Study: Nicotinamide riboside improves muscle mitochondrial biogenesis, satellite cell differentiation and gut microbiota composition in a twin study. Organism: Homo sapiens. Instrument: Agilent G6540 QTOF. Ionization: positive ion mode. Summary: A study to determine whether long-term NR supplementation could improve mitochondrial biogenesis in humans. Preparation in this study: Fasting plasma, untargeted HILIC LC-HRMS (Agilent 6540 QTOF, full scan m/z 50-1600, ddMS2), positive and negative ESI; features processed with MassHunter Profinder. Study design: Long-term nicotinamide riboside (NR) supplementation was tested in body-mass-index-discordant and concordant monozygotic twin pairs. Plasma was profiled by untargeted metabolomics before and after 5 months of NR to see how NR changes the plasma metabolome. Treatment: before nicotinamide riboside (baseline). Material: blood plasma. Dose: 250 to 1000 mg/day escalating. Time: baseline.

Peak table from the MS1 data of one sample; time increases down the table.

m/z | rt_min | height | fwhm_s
279.160 | 3.72 | 4.7e2 | 3
313.329 | 3.72 | 3.8e2 | 8
138.058 | 3.72 | 3.6e2 | 4
572.454 | 3.73 | 4.7e2 | 5
537.395 | 3.73 | 4.0e2 | 9
213.196 | 3.73 | 4.0e2 | 10
352.213 | 3.73 | 3.7e2 | 8
290.281 | 3.74 | 4.4e2 | 5
484.406 | 3.74 | 4.1e2 | 9
351.329 | 3.75 | 7.4e2 | 32
155.116 | 3.75 | 5.8e2 | 15
262.254 | 3.75 | 5.5e2 | 12
243.208 | 3.76 | 7.4e2 | 16
223.987 | 3.76 | 5.8e2 | 7
508.580 | 3.76 | 3.7e2 | 5
645.501 | 3.77 | 4.1e2 | 4
237.172 | 3.77 | 3.6e2 | 4
319.283 | 3.78 | 5.7e2 | 10
126.056 | 3.78 | 4.5e2 | 7
566.568 | 3.78 | 4.2e2 | 12
169.133 | 3.78 | 3.6e2 | 9
251.154 | 3.79 | 5.1e2 | 7
132.065 | 3.79 | 4.8e2 | 7
234.222 | 3.79 | 4.4e2 | 16
117.055 | 3.79 | 4.0e2 | 4
346.133 | 3.79 | 3.9e2 | 9
236.937 | 3.81 | 5.1e2 | 6
528.429 | 3.81 | 4.1e2 | 5
223.216 | 3.82 | 5.8e2 | 22
440.379 | 3.82 | 5.4e2 | 6
312.161 | 3.82 | 5.1e2 | 5
135.065 | 3.82 | 4.6e2 | 4
568.295 | 3.83 | 5.9e2 | 3
392.292 | 3.83 | 4.0e2 | 13
199.127 | 3.84 | 7.3e2 | 17
347.315 | 3.84 | 6.4e2 | 13
223.988 | 3.84 | 5.6e2 | 2
659.518 | 3.84 | 4.7e2 | 6
422.346 | 3.84 | 4.3e2 | 16
675.676 | 3.84 | 4.0e2 | 44
